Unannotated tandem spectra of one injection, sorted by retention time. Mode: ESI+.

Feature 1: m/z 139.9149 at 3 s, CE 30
INTENSE: 56.8095, 61.0798, 65.5307, 65.5998, 68.6303, 112.8362

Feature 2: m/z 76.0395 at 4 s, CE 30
INTENSE: 56.3960, 57.9981, 58.4003, 62.0302, 64.5991, 67.1078

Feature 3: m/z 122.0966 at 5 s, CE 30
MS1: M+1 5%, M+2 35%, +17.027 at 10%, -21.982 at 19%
INTENSE: 122.0966
FAINT: 110.9028

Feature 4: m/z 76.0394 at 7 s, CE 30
INTENSE: 55.5701, 76.0396

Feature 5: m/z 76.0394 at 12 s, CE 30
INTENSE: 50.9585, 76.0393

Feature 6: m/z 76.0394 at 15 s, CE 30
INTENSE: 57.7762, 58.9570, 67.6447, 71.8442

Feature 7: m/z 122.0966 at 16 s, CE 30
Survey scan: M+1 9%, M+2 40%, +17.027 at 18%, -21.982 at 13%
INTENSE: 122.0966

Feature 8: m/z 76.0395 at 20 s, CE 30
INTENSE: 53.9480, 76.0395

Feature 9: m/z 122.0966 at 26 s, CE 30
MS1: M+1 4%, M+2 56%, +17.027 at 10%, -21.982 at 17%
INTENSE: 122.0966
FAINT: 79.0543

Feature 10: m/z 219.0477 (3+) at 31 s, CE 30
INTENSE: 95.0494, 141.0006, 219.0479
MODERATE: 53.0389, 105.0447
FAINT: 64.9241, 83.6517, 88.1497, 111.1612, 192.9411, 245.3489, 331.5549, 492.7160, 595.0827

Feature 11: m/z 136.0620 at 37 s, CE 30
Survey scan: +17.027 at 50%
INTENSE: 136.0620
MODERATE: 136.0215
FAINT: 136.0107, 136.0868, 136.1127

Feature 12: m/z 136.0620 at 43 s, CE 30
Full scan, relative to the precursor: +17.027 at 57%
INTENSE: 136.0620
FAINT: 69.0598

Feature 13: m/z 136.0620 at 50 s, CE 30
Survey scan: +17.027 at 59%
INTENSE: 136.0620
FAINT: 101.2362

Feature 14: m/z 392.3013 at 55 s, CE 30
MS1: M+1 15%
INTENSE: 149.0233, 150.0273, 215.8778
MODERATE: 128.8438

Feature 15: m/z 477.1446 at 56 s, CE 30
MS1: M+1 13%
INTENSE: 160.0759, 216.9903
MODERATE: 62.9015, 348.1368

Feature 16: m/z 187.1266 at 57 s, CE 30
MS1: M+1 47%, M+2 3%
INTENSE: 88.0217, 187.1266
MODERATE: 83.0856
FAINT: 55.0546, 59.9905, 105.0482, 142.0687, 170.1177

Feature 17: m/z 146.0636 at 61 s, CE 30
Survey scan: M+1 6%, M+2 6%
INTENSE: 55.0546, 61.0110, 82.0654, 87.0265, 98.0602, 101.0422, 146.0621
MODERATE: 56.0499, 58.9950, 65.0060, 75.0264, 81.0338, 129.0371, 132.1063

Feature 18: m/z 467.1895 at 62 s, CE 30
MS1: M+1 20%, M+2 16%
INTENSE: 234.0984
MODERATE: 69.0701, 170.1000
FAINT: 65.0058, 111.1168, 114.0373, 128.0528, 136.1123, 137.1202, 154.1227, 161.0996

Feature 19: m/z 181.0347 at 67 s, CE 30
INTENSE: 56.0580, 115.0412, 116.0331, 117.0367
MODERATE: 55.0546, 71.9904, 72.9938, 73.9862, 114.0374, 120.0563, 121.0485, 122.0519, 181.0342
FAINT: 72.9901, 74.9896, 99.0636, 119.0529, 119.0719, 121.0674

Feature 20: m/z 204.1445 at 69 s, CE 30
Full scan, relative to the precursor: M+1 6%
INTENSE: 204.1445
MODERATE: 144.1041
FAINT: 51.0341, 51.0372, 116.1091

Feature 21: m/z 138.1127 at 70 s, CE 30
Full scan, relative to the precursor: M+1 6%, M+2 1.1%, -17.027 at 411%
INTENSE: 109.0525

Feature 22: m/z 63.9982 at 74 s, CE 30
INTENSE: 58.3763

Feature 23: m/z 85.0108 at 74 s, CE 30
INTENSE: 85.0108
FAINT: 52.9660

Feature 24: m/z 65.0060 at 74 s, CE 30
INTENSE: 65.0058
FAINT: 59.9666

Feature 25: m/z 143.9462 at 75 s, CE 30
INTENSE: 65.9629

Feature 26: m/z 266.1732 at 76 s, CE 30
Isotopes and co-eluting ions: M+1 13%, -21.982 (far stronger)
INTENSE: 266.1730
FAINT: 266.1068, 266.2407

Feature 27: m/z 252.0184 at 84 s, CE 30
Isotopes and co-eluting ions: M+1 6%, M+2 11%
INTENSE: 84.0809, 160.0251, 188.0200
FAINT: 119.0526, 252.0184

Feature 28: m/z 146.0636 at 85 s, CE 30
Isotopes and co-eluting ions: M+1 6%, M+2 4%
INTENSE: 146.0602
FAINT: 55.0546, 61.0110, 65.0057, 82.0653, 87.0263, 98.0600, 101.0421

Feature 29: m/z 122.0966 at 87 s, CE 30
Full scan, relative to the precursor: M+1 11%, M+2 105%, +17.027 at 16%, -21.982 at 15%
INTENSE: 122.0965
FAINT: 79.0545

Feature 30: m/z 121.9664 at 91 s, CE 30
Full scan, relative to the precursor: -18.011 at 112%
INTENSE: 79.0545, 95.0604
MODERATE: 107.0729, 107.1398

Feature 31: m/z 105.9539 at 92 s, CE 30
INTENSE: 64.9275
MODERATE: 60.0447
FAINT: 88.0394, 105.9544

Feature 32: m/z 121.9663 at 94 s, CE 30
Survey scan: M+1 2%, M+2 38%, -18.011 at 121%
INTENSE: 65.9974, 79.0544, 107.0731

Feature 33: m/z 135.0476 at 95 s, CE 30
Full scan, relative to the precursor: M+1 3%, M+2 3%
INTENSE: 62.9903, 67.0545, 99.0261, 117.0372, 135.0470
MODERATE: 71.0492, 73.0108, 73.0649, 85.0651

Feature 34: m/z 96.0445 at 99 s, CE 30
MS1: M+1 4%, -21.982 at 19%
INTENSE: 96.0445
FAINT: 78.0339

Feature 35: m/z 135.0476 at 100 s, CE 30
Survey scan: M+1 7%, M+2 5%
INTENSE: 73.0649, 85.0649, 117.0373, 135.0475
MODERATE: 71.0492

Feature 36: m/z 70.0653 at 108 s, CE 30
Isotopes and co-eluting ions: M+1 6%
INTENSE: 70.0653
FAINT: 68.0497

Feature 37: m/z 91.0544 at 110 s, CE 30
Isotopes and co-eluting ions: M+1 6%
INTENSE: 91.0544
MODERATE: 65.0389

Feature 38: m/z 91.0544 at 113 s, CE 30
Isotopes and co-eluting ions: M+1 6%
INTENSE: 91.0544
MODERATE: 65.0388

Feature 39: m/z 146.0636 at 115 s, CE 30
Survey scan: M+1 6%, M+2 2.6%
INTENSE: 55.0546, 61.0110, 82.0653, 87.0267, 101.0421, 146.0615
MODERATE: 65.0058, 75.0265, 98.0601, 121.9662, 122.9697, 129.0371
FAINT: 50.0657, 70.0652, 72.0445, 81.0336, 86.0601, 91.0556, 100.0759, 118.0654, 128.0494, 128.0703, 140.8556

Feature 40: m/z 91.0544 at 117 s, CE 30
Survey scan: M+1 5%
INTENSE: 91.0544
MODERATE: 65.0388

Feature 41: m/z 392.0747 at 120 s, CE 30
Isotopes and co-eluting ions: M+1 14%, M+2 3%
INTENSE: 392.0750
MODERATE: 149.0237, 150.0267, 213.1126, 215.1296, 215.1542
FAINT: 65.0213, 126.0735, 163.9318, 186.0765, 195.1404, 223.8920

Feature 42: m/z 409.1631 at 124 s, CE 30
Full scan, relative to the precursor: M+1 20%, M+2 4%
INTENSE: 203.0531

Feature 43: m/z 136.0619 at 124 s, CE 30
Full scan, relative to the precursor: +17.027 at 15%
INTENSE: 136.0620
FAINT: 94.0402, 119.0353

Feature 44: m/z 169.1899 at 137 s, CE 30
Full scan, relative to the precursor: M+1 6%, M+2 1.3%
INTENSE: 101.0598, 169.1898
MODERATE: 59.0495
FAINT: 109.0650, 123.0805

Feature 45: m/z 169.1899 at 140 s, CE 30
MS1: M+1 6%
INTENSE: 101.0599, 169.1899
MODERATE: 59.0495
FAINT: 109.0649

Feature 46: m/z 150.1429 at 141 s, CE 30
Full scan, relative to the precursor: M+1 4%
INTENSE: 91.0693, 150.1429
MODERATE: 60.0811

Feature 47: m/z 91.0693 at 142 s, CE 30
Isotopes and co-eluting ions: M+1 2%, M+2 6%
INTENSE: 91.0693
FAINT: 65.0387

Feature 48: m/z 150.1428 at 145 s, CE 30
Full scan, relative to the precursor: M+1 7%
INTENSE: 91.0693, 150.1429
MODERATE: 60.0811

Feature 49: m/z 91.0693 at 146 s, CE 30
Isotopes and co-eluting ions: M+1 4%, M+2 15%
INTENSE: 91.0692
MODERATE: 65.0388
FAINT: 56.9184

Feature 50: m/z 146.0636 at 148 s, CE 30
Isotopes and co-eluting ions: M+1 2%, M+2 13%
INTENSE: 55.0546, 61.0109, 82.0653, 101.0420, 146.0614
MODERATE: 62.9292, 65.0057, 75.0266, 81.0336, 86.0601, 87.0264, 98.0604, 100.0756, 118.0649, 121.9663, 122.9696
FAINT: 54.0742, 56.0498, 58.9951, 65.0361, 67.0546, 70.0654, 72.0442, 129.0368

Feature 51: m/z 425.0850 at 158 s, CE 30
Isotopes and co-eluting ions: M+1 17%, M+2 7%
INTENSE: 425.0856
MODERATE: 184.0735
FAINT: 263.0325, 400.8636

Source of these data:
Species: Arabidopsis thaliana
Mass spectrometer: Thermo Q Exactive HF hybrid Orbitrap
Sample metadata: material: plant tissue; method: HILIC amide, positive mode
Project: Arabidopsis Nit1 knockout metabolomics
